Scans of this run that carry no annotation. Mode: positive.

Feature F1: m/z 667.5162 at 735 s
101.9415=82
129.9748=173
147.9862=999
262.2404=39
264.2546=36
280.2532=31
502.4955=40
539.5154=33
540.4688=347
541.4808=102
542.4877=732
543.4913=369
544.4968=75
558.4821=285
559.4837=107
560.4982=805
561.5050=320
562.5017=36
622.0278=362
623.0303=80
665.5028=304
667.5177=788

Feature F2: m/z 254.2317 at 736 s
69.0314=84
72.0424=95
74.9002=61
83.0480=87
100.0808=80
115.9331=220
131.0553=87
133.9009=49
156.1515=49
169.8600=100
171.0943=83
172.0617=65
183.8398=79
187.0626=54
192.8492=51
196.0631=57
212.2176=999
213.2201=110
228.8739=133
252.2390=91
254.2314=265

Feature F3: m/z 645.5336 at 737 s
95.0520=48
121.0710=58
245.2090=33
256.2462=66
262.2374=281
263.2404=69
264.2528=757
265.2575=166
280.2495=405
281.2516=68
500.4781=436
501.4817=180
502.4938=919
503.4979=319
504.5039=67
518.4883=430
519.4949=166
520.5052=999
521.5095=395
522.5151=59
627.5197=57

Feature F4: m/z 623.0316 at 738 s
269.9220=36
289.9307=53
291.9273=36
331.9420=95
351.9512=61
353.9466=43
393.9625=166
395.9573=44
413.9703=116
415.9647=100
455.9828=149
457.9800=49
475.9903=171
477.9846=313
540.0034=776
541.0061=93
558.0147=244
623.0322=999

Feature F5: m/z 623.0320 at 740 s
289.9307=57
290.9125=43
329.9475=47
331.9422=95
351.9500=57
353.9454=49
393.9626=192
413.9692=115
415.9643=89
455.9817=158
457.9778=52
475.9890=184
477.9846=335
478.9813=47
540.0034=822
541.0066=103
558.0148=251
623.0311=999

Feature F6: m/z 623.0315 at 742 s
289.9296=50
290.9121=37
331.9425=109
333.9390=40
351.9494=65
353.9450=40
373.9559=40
393.9614=157
395.9583=40
413.9689=97
415.9659=128
455.9816=147
457.9754=43
475.9896=160
477.9844=309
540.0035=841
541.0057=92
558.0151=239
559.0159=39
623.0314=999

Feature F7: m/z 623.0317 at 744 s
289.9296=54
331.9429=94
351.9485=59
393.9624=169
413.9687=100
415.9656=94
455.9812=154
457.9783=55
475.9896=176
477.9840=322
478.9816=40
540.0034=838
541.0051=80
558.0134=230
623.0312=999

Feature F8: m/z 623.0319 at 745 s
289.9281=50
331.9433=81
351.9493=63
353.9478=44
393.9630=200
395.9572=39
413.9698=108
415.9663=106
455.9833=160
457.9778=47
475.9899=164
477.9861=283
478.9840=39
540.0033=796
541.0074=96
558.0157=267
623.0317=999

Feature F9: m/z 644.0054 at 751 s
84.9240=62
132.9377=45
156.8664=47
172.8387=58
188.8964=46
214.8941=78
230.8683=71
248.8871=83
250.9119=51
263.0854=51
282.8604=69
325.1996=999
326.2022=281
327.2119=257
328.2173=72
337.1638=47
339.1766=303
340.1830=66
341.1941=842
342.1982=513
343.1750=66
343.2066=118
387.1715=48
405.1877=45
498.3915=44
500.4699=44
500.5130=69
502.4884=59
503.1096=42
518.4900=64
520.4922=98
528.7402=47
548.7448=42
602.0211=47
622.0164=49
644.0027=763

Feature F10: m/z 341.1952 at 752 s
107.0525=83
119.0544=85
131.0562=59
145.0801=57
160.9377=81
161.0727=56
168.0640=67
174.8697=99
186.9001=91
187.0889=64
217.8421=60
218.8471=73
229.1395=73
230.8504=54
230.8715=56
261.8576=54
272.8584=62
339.1776=91
341.1952=999

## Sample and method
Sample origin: Sarcophyton glaucum
Mass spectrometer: maXis
Sample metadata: genotype: clade F; extract: dichloromethane-methanol (1:1); method: C18 reverse phase, ESI positive, maXis; latitude and longitude as deposited: 7.21 N, 134.38 E; material: soft coral tissue, dried
Project: Sarcophyton coral samples from Palau
